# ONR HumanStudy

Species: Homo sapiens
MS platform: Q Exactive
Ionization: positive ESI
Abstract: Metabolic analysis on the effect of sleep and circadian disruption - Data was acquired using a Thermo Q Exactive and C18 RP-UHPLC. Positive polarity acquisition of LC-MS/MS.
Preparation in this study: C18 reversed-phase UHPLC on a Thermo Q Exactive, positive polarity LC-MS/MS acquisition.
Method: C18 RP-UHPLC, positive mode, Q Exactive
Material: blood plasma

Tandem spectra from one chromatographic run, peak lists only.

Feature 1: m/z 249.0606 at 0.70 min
| m/z | rel. int. |
|---|---|
| 54.9576 | 12 |
| 66.9474 | 13 |
| 116.0715 | 26 |
| 117.9881 | 19 |
| 185.9303 | 64 |
| 188.0735 | 64 |
| 203.9410 | 166 |
| 208.9442 | 146 |
| 226.9542 | 263 |
| 227.9566 | 27 |
| 249.0605 | 999 |

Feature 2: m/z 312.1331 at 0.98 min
| m/z | rel. int. |
|---|---|
| 57.0708 | 31 |
| 91.0547 | 48 |
| 106.8977 | 39 |
| 135.0585 | 36 |
| 145.1228 | 38 |
| 167.0031 | 52 |
| 178.0874 | 44 |
| 185.0141 | 49 |
| 230.9649 | 50 |
| 248.9777 | 171 |
| 252.1125 | 999 |
| 253.1166 | 267 |
| 266.9880 | 164 |
| 268.1008 | 152 |
| 271.9934 | 51 |

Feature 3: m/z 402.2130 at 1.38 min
| m/z | rel. int. |
|---|---|
| 123.1181 | 290 |
| 145.0509 | 93 |
| 202.1075 | 999 |
| 203.1128 | 113 |
| 256.9351 | 78 |
| 262.1252 | 61 |
| 388.4675 | 70 |
| 402.2145 | 411 |

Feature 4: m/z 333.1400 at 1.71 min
| m/z | rel. int. |
|---|---|
| 58.9513 | 33 |
| 84.0449 | 44 |
| 130.0662 | 46 |
| 146.0618 | 240 |
| 157.0773 | 56 |
| 159.0940 | 62 |
| 160.0765 | 63 |
| 175.0889 | 54 |
| 188.0706 | 999 |
| 189.0771 | 61 |
| 205.1002 | 159 |
| 225.1055 | 55 |
| 287.1425 | 166 |
| 315.1326 | 288 |

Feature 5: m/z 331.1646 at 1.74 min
| m/z | rel. int. |
|---|---|
| 149.0609 | 24 |
| 157.0764 | 24 |
| 212.1093 | 22 |
| 224.1097 | 123 |
| 225.1083 | 24 |
| 236.1091 | 32 |
| 239.0965 | 54 |
| 239.1215 | 301 |
| 240.1027 | 38 |
| 240.1238 | 39 |
| 243.0671 | 25 |
| 253.1367 | 34 |
| 254.0912 | 93 |
| 254.1167 | 999 |
| 255.1201 | 181 |
| 271.1470 | 22 |
| 281.1323 | 82 |
| 282.1164 | 199 |
| 283.1179 | 37 |
| 287.0575 | 41 |
| 287.1415 | 42 |
| 296.1320 | 102 |
| 299.1385 | 128 |
| 303.9292 | 20 |
| 315.1394 | 25 |
| 331.1648 | 178 |

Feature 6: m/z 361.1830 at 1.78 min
| m/z | rel. int. |
|---|---|
| 57.0706 | 37 |
| 88.9854 | 22 |
| 206.8945 | 25 |
| 305.1590 | 46 |
| 361.1830 | 999 |

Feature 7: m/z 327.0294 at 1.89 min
| m/z | rel. int. |
|---|---|
| 163.0087 | 52 |
| 181.0172 | 411 |
| 183.0344 | 20 |
| 184.0066 | 51 |
| 199.0278 | 910 |
| 200.0339 | 64 |
| 201.0457 | 40 |
| 206.0117 | 68 |
| 208.0094 | 23 |
| 217.0383 | 113 |
| 224.0246 | 46 |
| 244.9783 | 149 |
| 262.9628 | 51 |
| 262.9889 | 999 |
| 263.9079 | 41 |
| 263.9913 | 79 |
| 264.9902 | 50 |
| 280.9993 | 826 |
| 282.0031 | 90 |
| 282.9986 | 34 |
| 286.0044 | 170 |
| 287.0115 | 45 |
| 299.0147 | 48 |
| 304.0150 | 174 |
| 305.0175 | 21 |

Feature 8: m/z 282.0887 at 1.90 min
| m/z | rel. int. |
|---|---|
| 68.0497 | 41 |
| 92.0493 | 135 |
| 93.0525 | 39 |
| 108.0443 | 334 |
| 109.0477 | 91 |
| 110.0494 | 21 |
| 110.0599 | 28 |
| 122.0712 | 52 |
| 124.0869 | 701 |
| 125.0906 | 204 |
| 126.0945 | 33 |
| 156.0111 | 23 |
| 157.0148 | 59 |
| 158.0064 | 457 |
| 159.0100 | 110 |
| 176.0172 | 22 |
| 204.0435 | 77 |
| 205.0466 | 124 |
| 206.0388 | 999 |
| 207.0424 | 237 |
| 208.0431 | 26 |
| 213.1132 | 73 |
| 214.1169 | 38 |
| 282.0891 | 401 |

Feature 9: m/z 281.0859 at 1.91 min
| m/z | rel. int. |
|---|---|
| 68.0496 | 37 |
| 92.0493 | 252 |
| 93.0526 | 79 |
| 95.0601 | 20 |
| 108.0443 | 381 |
| 109.0476 | 152 |
| 110.0599 | 24 |
| 122.0713 | 60 |
| 124.0869 | 858 |
| 125.0906 | 307 |
| 156.0112 | 250 |
| 157.0147 | 257 |
| 158.0066 | 461 |
| 159.0101 | 35 |
| 175.0243 | 21 |
| 176.0173 | 24 |
| 188.0283 | 23 |
| 204.0437 | 581 |
| 205.0467 | 641 |
| 206.0389 | 999 |
| 207.0422 | 67 |
| 213.1134 | 80 |
| 214.1163 | 90 |
| 281.0863 | 925 |

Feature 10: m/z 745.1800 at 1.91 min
| m/z | rel. int. |
|---|---|
| 108.0455 | 23 |
| 124.0870 | 94 |
| 156.0112 | 107 |
| 204.0437 | 320 |
| 279.0472 | 32 |
| 279.0901 | 999 |
| 280.0934 | 145 |
| 281.0917 | 26 |

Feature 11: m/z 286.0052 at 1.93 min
| m/z | rel. int. |
|---|---|
| 114.0674 | 24 |
| 139.0770 | 20 |
| 163.0074 | 30 |
| 181.0172 | 460 |
| 183.0354 | 83 |
| 184.0061 | 31 |
| 199.0278 | 999 |
| 200.0338 | 97 |
| 201.0453 | 39 |
| 217.0381 | 131 |
| 217.7953 | 21 |
| 244.9784 | 139 |
| 262.9889 | 895 |
| 263.9956 | 101 |
| 264.9908 | 27 |
| 280.9991 | 749 |
| 282.0063 | 40 |
| 286.0091 | 34 |

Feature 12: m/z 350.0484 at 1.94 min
| m/z | rel. int. |
|---|---|
| 163.0086 | 50 |
| 181.0171 | 366 |
| 183.0340 | 30 |
| 199.0277 | 737 |
| 200.0314 | 60 |
| 217.0379 | 105 |
| 244.9784 | 140 |
| 262.9623 | 42 |
| 262.9889 | 999 |
| 263.9921 | 93 |
| 264.9914 | 37 |
| 267.9996 | 36 |
| 280.9991 | 940 |
| 282.0022 | 73 |
| 283.0012 | 38 |
| 286.0045 | 265 |
| 287.0128 | 37 |
| 299.0096 | 71 |
| 304.0149 | 178 |
| 308.9716 | 54 |

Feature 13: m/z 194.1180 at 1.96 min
| m/z | rel. int. |
|---|---|
| 58.0661 | 158 |
| 63.9538 | 17 |
| 72.9378 | 32 |
| 83.9304 | 28 |
| 89.0607 | 140 |
| 90.9486 | 24 |
| 103.9566 | 23 |
| 107.0503 | 26 |
| 109.9600 | 197 |
| 113.9651 | 282 |
| 116.1219 | 18 |
| 119.9522 | 30 |
| 120.0824 | 133 |
| 121.0286 | 242 |
| 125.9652 | 50 |
| 126.9733 | 32 |
| 131.9524 | 71 |
| 131.9761 | 187 |
| 133.0876 | 23 |
| 135.0460 | 628 |
| 141.9613 | 23 |
| 141.9716 | 52 |
| 142.9798 | 43 |
| 148.0770 | 27 |
| 149.0607 | 42 |
| 149.9639 | 100 |
| 153.9503 | 39 |
| 167.9743 | 40 |
| 170.9755 | 179 |
| 171.9615 | 41 |
| 172.9552 | 36 |
| 172.9803 | 98 |
| 176.9746 | 35 |
| 177.1046 | 24 |
| 190.9651 | 23 |
| 194.1209 | 999 |

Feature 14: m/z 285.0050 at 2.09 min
| m/z | rel. int. |
|---|---|
| 117.0573 | 133 |
| 143.0728 | 157 |
| 144.0780 | 24 |
| 158.0838 | 40 |
| 169.0540 | 25 |
| 187.0654 | 25 |
| 195.0948 | 24 |
| 197.9736 | 46 |
| 211.9926 | 29 |
| 224.9769 | 34 |
| 225.9373 | 30 |
| 225.9472 | 43 |
| 225.9682 | 913 |
| 226.9718 | 104 |
| 239.0035 | 46 |
| 249.9716 | 20 |
| 252.1124 | 39 |
| 266.9830 | 61 |
| 267.9382 | 36 |
| 267.9512 | 49 |
| 267.9782 | 999 |
| 268.9816 | 137 |
| 285.0090 | 21 |

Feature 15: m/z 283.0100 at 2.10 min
| m/z | rel. int. |
|---|---|
| 81.0701 | 25 |
| 106.0661 | 32 |
| 117.0573 | 190 |
| 131.0621 | 38 |
| 134.0616 | 50 |
| 143.0729 | 281 |
| 158.0857 | 54 |
| 187.0653 | 33 |
| 195.0917 | 117 |
| 209.9948 | 35 |
| 223.9497 | 37 |
| 223.9703 | 828 |
| 224.1186 | 59 |
| 224.9735 | 121 |
| 225.9480 | 31 |
| 225.9683 | 707 |
| 237.0023 | 67 |
| 239.0028 | 29 |
| 252.1126 | 152 |
| 265.9537 | 52 |
| 265.9803 | 999 |
| 266.9835 | 167 |
| 267.9511 | 40 |
| 267.9784 | 866 |

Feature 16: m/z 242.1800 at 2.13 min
| m/z | rel. int. |
|---|---|
| 62.0608 | 48 |
| 81.0705 | 50 |
| 100.0755 | 136 |
| 102.0913 | 377 |
| 123.1169 | 132 |
| 128.0706 | 999 |
| 129.0756 | 73 |
| 242.1781 | 47 |

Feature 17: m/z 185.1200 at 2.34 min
| m/z | rel. int. |
|---|---|
| 55.9348 | 233 |
| 84.9596 | 999 |
| 85.0283 | 68 |
| 88.0214 | 101 |
| 88.9692 | 41 |
| 90.9476 | 127 |
| 102.9701 | 239 |
| 105.9347 | 184 |
| 113.9635 | 51 |
| 114.0560 | 40 |
| 114.9563 | 55 |
| 115.9642 | 47 |
| 116.0029 | 37 |
| 116.9718 | 57 |
| 116.9985 | 41 |
| 117.9798 | 117 |
| 118.9427 | 54 |
| 119.9751 | 52 |
| 120.9808 | 99 |
| 123.9454 | 202 |
| 125.9622 | 36 |
| 125.9880 | 56 |
| 128.9507 | 170 |
| 134.0141 | 43 |
| 135.0092 | 43 |
| 135.9454 | 83 |
| 136.9532 | 74 |
| 143.9968 | 161 |
| 146.9612 | 150 |
| 153.9558 | 86 |
| 161.9713 | 42 |
| 162.0071 | 196 |
| 163.0045 | 86 |
| 163.9400 | 343 |
| 175.0313 | 127 |
| 181.9507 | 230 |

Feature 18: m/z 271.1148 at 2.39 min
| m/z | rel. int. |
|---|---|
| 69.0707 | 6 |
| 74.0973 | 6 |
| 81.0703 | 7 |
| 84.9601 | 6 |
| 85.0291 | 16 |
| 95.0861 | 8 |
| 97.1015 | 5 |
| 111.0810 | 7 |
| 238.1573 | 5 |
| 271.1145 | 999 |

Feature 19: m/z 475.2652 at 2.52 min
| m/z | rel. int. |
|---|---|
| 62.0604 | 21 |
| 81.0703 | 36 |
| 84.0814 | 38 |
| 102.0912 | 999 |
| 103.0951 | 33 |
| 109.0659 | 26 |
| 120.0821 | 26 |
| 123.1171 | 153 |
| 211.2151 | 21 |
| 267.8901 | 21 |
| 304.1722 | 22 |
| 321.3913 | 24 |
| 395.7177 | 25 |
| 461.1335 | 22 |
| 475.2661 | 257 |

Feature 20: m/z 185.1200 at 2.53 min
| m/z | rel. int. |
|---|---|
| 55.9348 | 216 |
| 73.9457 | 32 |
| 84.9597 | 999 |
| 85.0291 | 39 |
| 88.0215 | 78 |
| 88.9692 | 35 |
| 90.9476 | 110 |
| 102.9702 | 250 |
| 105.9347 | 132 |
| 113.9637 | 52 |
| 114.9576 | 65 |
| 115.9642 | 58 |
| 116.0032 | 36 |
| 116.9720 | 77 |
| 116.9970 | 46 |
| 117.9797 | 133 |
| 118.9425 | 53 |
| 119.9751 | 55 |
| 120.9808 | 120 |
| 123.9453 | 182 |
| 125.9860 | 47 |
| 126.0564 | 36 |
| 128.9507 | 164 |
| 132.9671 | 53 |
| 134.0139 | 40 |
| 135.0077 | 62 |
| 135.9455 | 81 |
| 136.9534 | 56 |
| 143.9968 | 164 |
| 146.9614 | 123 |
| 153.9560 | 63 |
| 162.0071 | 209 |
| 163.0045 | 83 |
| 163.9400 | 295 |
| 175.0312 | 96 |
| 181.9508 | 204 |

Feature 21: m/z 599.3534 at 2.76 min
| m/z | rel. int. |
|---|---|
| 81.0704 | 52 |
| 102.0913 | 999 |
| 103.0953 | 41 |
| 123.1181 | 60 |
| 125.9181 | 29 |
| 224.1105 | 56 |
| 255.1121 | 857 |
| 283.1107 | 126 |
| 285.1229 | 280 |
| 298.1693 | 269 |
| 299.1421 | 74 |
| 301.1222 | 569 |
| 301.1581 | 226 |
| 411.1625 | 62 |

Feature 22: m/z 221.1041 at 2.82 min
| m/z | rel. int. |
|---|---|
| 79.0102 | 28 |
| 90.9765 | 399 |
| 121.0662 | 33 |
| 147.0695 | 37 |
| 153.9812 | 40 |
| 160.1558 | 33 |
| 174.9850 | 346 |
| 176.9805 | 844 |
| 178.1245 | 48 |
| 181.9866 | 40 |
| 194.9936 | 79 |
| 196.8766 | 40 |
| 198.0031 | 130 |
| 199.9963 | 999 |

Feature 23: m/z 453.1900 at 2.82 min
| m/z | rel. int. |
|---|---|
| 57.0744 | 44 |
| 413.2720 | 130 |
| 439.0023 | 61 |
| 453.1865 | 999 |

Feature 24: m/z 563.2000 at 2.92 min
| m/z | rel. int. |
|---|---|
| 81.8872 | 44 |
| 89.0602 | 76 |
| 337.4079 | 45 |
| 500.2364 | 42 |
| 563.1984 | 999 |

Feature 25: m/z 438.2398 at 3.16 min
| m/z | rel. int. |
|---|---|
| 96.9077 | 54 |
| 104.8921 | 57 |
| 134.0611 | 104 |
| 212.1212 | 278 |
| 321.6633 | 75 |
| 364.2037 | 62 |
| 372.8443 | 74 |
| 438.2394 | 999 |

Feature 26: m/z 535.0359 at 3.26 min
| m/z | rel. int. |
|---|---|
| 119.0175 | 23 |
| 142.0701 | 81 |
| 144.0857 | 114 |
| 183.9530 | 40 |
| 188.0739 | 999 |
| 189.0781 | 59 |
| 201.9633 | 40 |
| 277.9826 | 40 |
| 278.9916 | 22 |
| 293.9570 | 124 |
| 301.9803 | 201 |
| 302.9871 | 808 |
| 303.9896 | 125 |
| 304.9895 | 27 |
| 319.9944 | 30 |
| 347.9735 | 115 |
| 348.9760 | 405 |
| 349.9792 | 56 |
| 350.9737 | 29 |
| 535.0362 | 138 |

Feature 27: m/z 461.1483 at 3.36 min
| m/z | rel. int. |
|---|---|
| 56.9898 | 24 |
| 65.8871 | 27 |
| 68.9702 | 22 |
| 79.1009 | 23 |
| 91.9233 | 29 |
| 112.9922 | 29 |
| 131.0028 | 63 |
| 149.0134 | 30 |
| 225.0466 | 50 |
| 341.1053 | 375 |
| 359.1158 | 36 |
| 397.1399 | 35 |
| 415.1427 | 999 |
| 416.1470 | 245 |

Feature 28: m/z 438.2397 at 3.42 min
| m/z | rel. int. |
|---|---|
| 59.0829 | 24 |
| 82.9831 | 29 |
| 94.0656 | 32 |
| 119.0615 | 63 |
| 123.1179 | 40 |
| 134.0618 | 126 |
| 195.0929 | 50 |
| 199.0242 | 130 |
| 212.1182 | 754 |
| 213.1245 | 107 |
| 213.8864 | 29 |
| 217.0346 | 179 |
| 245.1548 | 132 |
| 368.6943 | 26 |
| 420.2347 | 115 |
| 421.2371 | 52 |
| 438.2388 | 999 |

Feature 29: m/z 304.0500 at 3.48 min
| m/z | rel. int. |
|---|---|
| 55.9348 | 282 |
| 72.9378 | 35 |
| 85.0290 | 44 |
| 109.0660 | 50 |
| 121.0659 | 99 |
| 122.0727 | 258 |
| 133.0649 | 762 |
| 134.0697 | 120 |
| 166.9468 | 36 |
| 180.1018 | 73 |
| 194.9411 | 215 |
| 194.9759 | 61 |
| 195.9435 | 37 |
| 196.0183 | 859 |
| 197.0232 | 60 |
| 202.1094 | 30 |
| 207.2134 | 30 |
| 209.9976 | 579 |
| 211.0026 | 31 |
| 212.9543 | 160 |
| 212.9874 | 190 |
| 213.9557 | 31 |
| 214.0289 | 244 |
| 217.9574 | 31 |
| 223.9790 | 37 |
| 226.8971 | 35 |
| 228.0110 | 186 |
| 240.0076 | 869 |
| 241.0144 | 143 |
| 258.0178 | 999 |
| 259.0251 | 174 |
| 263.0230 | 652 |
| 263.9091 | 33 |
| 264.0322 | 159 |
| 281.0338 | 186 |
| 282.0455 | 105 |

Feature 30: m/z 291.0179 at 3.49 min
| m/z | rel. int. |
|---|---|
| 55.9348 | 189 |
| 105.0705 | 30 |
| 132.0656 | 302 |
| 133.0648 | 999 |
| 134.0700 | 104 |
| 160.0603 | 492 |
| 179.9886 | 22 |
| 183.0115 | 154 |
| 194.0027 | 163 |
| 196.0208 | 26 |
| 198.0000 | 27 |
| 201.0240 | 46 |
| 209.9974 | 111 |
| 223.9802 | 72 |
| 224.0161 | 112 |
| 224.0408 | 88 |
| 225.0464 | 95 |
| 226.0494 | 22 |
| 228.0114 | 98 |
| 237.9954 | 25 |
| 243.0568 | 28 |
| 254.2309 | 22 |
| 268.0020 | 407 |
| 269.0076 | 32 |
| 286.0172 | 145 |

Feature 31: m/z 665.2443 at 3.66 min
| m/z | rel. int. |
|---|---|
| 85.0288 | 29 |
| 101.0238 | 38 |
| 158.0636 | 28 |
| 160.0775 | 46 |
| 162.0564 | 97 |
| 187.0885 | 89 |
| 188.0704 | 999 |
| 189.0754 | 84 |
| 205.0991 | 99 |
| 206.1037 | 31 |
| 232.0865 | 43 |
| 233.0919 | 375 |
| 241.0997 | 31 |
| 269.0912 | 214 |
| 270.0986 | 39 |
| 291.0996 | 60 |
| 297.0891 | 40 |
| 315.0630 | 55 |
| 315.1006 | 630 |
| 315.1379 | 884 |
| 316.1042 | 128 |
| 316.1423 | 185 |
| 333.1060 | 196 |
| 377.9465 | 28 |
| 443.1486 | 47 |
| 501.6815 | 28 |
| 529.2084 | 31 |
| 627.5087 | 31 |

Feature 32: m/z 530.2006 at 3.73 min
| m/z | rel. int. |
|---|---|
| 56.9655 | 28 |
| 136.9234 | 28 |
| 154.9319 | 117 |
| 172.9426 | 413 |
| 177.9510 | 23 |
| 190.9532 | 345 |
| 195.9586 | 300 |
| 213.9690 | 251 |
| 327.1621 | 65 |
| 345.1732 | 66 |
| 346.1844 | 24 |
| 363.1826 | 61 |
| 407.1187 | 128 |
| 408.1321 | 23 |
| 425.1297 | 346 |
| 426.1326 | 85 |
| 427.1380 | 28 |
| 443.0565 | 30 |
| 443.1407 | 999 |
| 444.1440 | 266 |
| 445.1505 | 62 |
| 448.1550 | 30 |
| 461.1597 | 20 |
| 466.1660 | 36 |
| 484.1757 | 28 |

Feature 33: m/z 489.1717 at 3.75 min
| m/z | rel. int. |
|---|---|
| 52.9705 | 42 |
| 114.8368 | 53 |
| 123.0428 | 119 |
| 172.9453 | 249 |
| 190.9563 | 221 |
| 195.9615 | 85 |
| 207.1206 | 57 |
| 211.0949 | 56 |
| 327.1666 | 69 |
| 345.1770 | 73 |
| 360.3315 | 58 |
| 407.1257 | 156 |
| 425.1379 | 356 |
| 443.1412 | 999 |
| 444.1464 | 189 |
| 445.1535 | 96 |

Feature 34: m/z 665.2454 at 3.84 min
| m/z | rel. int. |
|---|---|
| 67.0264 | 41 |
| 101.0237 | 110 |
| 120.0822 | 61 |
| 158.8583 | 45 |
| 160.0775 | 62 |
| 162.0571 | 205 |
| 162.0805 | 47 |
| 172.0651 | 49 |
| 172.0779 | 241 |
| 184.0748 | 56 |
| 188.0705 | 950 |
| 205.0996 | 204 |
| 207.8114 | 46 |
| 215.0827 | 114 |
| 229.1010 | 62 |
| 231.0787 | 68 |
| 232.0858 | 141 |
| 233.0914 | 414 |
| 241.1011 | 78 |
| 241.9105 | 45 |
| 269.0956 | 232 |
| 291.1007 | 84 |
| 297.0908 | 92 |
| 297.1251 | 53 |
| 315.1010 | 903 |
| 315.1382 | 999 |
| 316.1063 | 72 |
| 316.1411 | 213 |
| 333.1132 | 274 |
| 443.1537 | 277 |
| 511.2068 | 236 |
| 512.2084 | 55 |
| 529.2179 | 200 |
| 530.2156 | 51 |

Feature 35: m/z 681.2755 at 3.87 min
| m/z | rel. int. |
|---|---|
| 93.9702 | 66 |
| 152.0722 | 359 |
| 166.8174 | 70 |
| 175.0300 | 73 |
| 280.9902 | 69 |
| 299.1378 | 999 |
| 300.1448 | 149 |
| 315.1004 | 68 |
| 429.1741 | 380 |
| 430.1768 | 89 |
| 518.4411 | 72 |

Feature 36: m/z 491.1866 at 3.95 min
| m/z | rel. int. |
|---|---|
| 51.9197 | 35 |
| 66.0329 | 37 |
| 81.0702 | 65 |
| 83.9815 | 33 |
| 99.0814 | 62 |
| 135.0820 | 510 |
| 172.9314 | 40 |
| 172.9449 | 251 |
| 190.9555 | 155 |
| 195.9614 | 179 |
| 198.2299 | 45 |
| 213.9710 | 52 |
| 341.7946 | 42 |
| 347.1937 | 76 |
| 365.2044 | 58 |
| 409.1395 | 80 |
| 427.1432 | 333 |
| 428.1576 | 60 |
| 445.1566 | 999 |
| 446.1594 | 269 |
| 491.1794 | 309 |

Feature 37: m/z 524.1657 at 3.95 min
| m/z | rel. int. |
|---|---|
| 89.9507 | 58 |
| 91.9250 | 68 |
| 104.1077 | 117 |
| 130.9666 | 546 |
| 148.9768 | 999 |
| 164.9781 | 52 |
| 184.0762 | 316 |
| 210.9262 | 79 |
| 228.9367 | 243 |
| 254.2052 | 216 |
| 255.2141 | 365 |
| 362.1602 | 76 |
| 424.1050 | 130 |
| 429.7574 | 66 |
| 476.1614 | 72 |
| 491.9064 | 67 |

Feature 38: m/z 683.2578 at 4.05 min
| m/z | rel. int. |
|---|---|
| 50.8944 | 49 |
| 86.0969 | 85 |
| 146.0604 | 80 |
| 148.0776 | 125 |
| 162.0562 | 92 |
| 172.0778 | 334 |
| 187.0886 | 88 |
| 188.0730 | 278 |
| 190.0880 | 124 |
| 199.0894 | 107 |
| 215.0838 | 207 |
| 229.0990 | 226 |
| 231.1161 | 248 |
| 233.0938 | 73 |
| 269.0948 | 85 |
| 271.1096 | 121 |
| 287.1065 | 88 |
| 299.1048 | 101 |
| 299.1397 | 90 |
| 300.1457 | 98 |
| 313.1203 | 81 |
| 315.1013 | 999 |
| 315.1372 | 323 |
| 316.0681 | 64 |
| 316.1046 | 258 |
| 317.1163 | 182 |
| 333.1130 | 76 |
| 333.1500 | 366 |
| 341.1187 | 84 |
| 475.1740 | 61 |
| 511.2086 | 400 |
| 512.2084 | 70 |
| 529.2189 | 110 |
| 530.2152 | 76 |

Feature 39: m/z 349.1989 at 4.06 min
| m/z | rel. int. |
|---|---|
| 56.9729 | 21 |
| 90.9771 | 24 |
| 99.9851 | 28 |
| 112.9368 | 24 |
| 123.1177 | 28 |
| 155.1613 | 28 |
| 349.1987 | 999 |

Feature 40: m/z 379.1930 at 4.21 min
| m/z | rel. int. |
|---|---|
| 59.9558 | 30 |
| 81.0706 | 52 |
| 86.0694 | 36 |
| 89.9538 | 39 |
| 93.0576 | 48 |
| 100.1363 | 41 |
| 135.1179 | 45 |
| 168.0823 | 71 |
| 185.1072 | 284 |
| 195.0942 | 180 |
| 264.2708 | 170 |
| 297.9439 | 53 |
| 319.9742 | 42 |
| 350.2446 | 44 |
| 379.1911 | 999 |
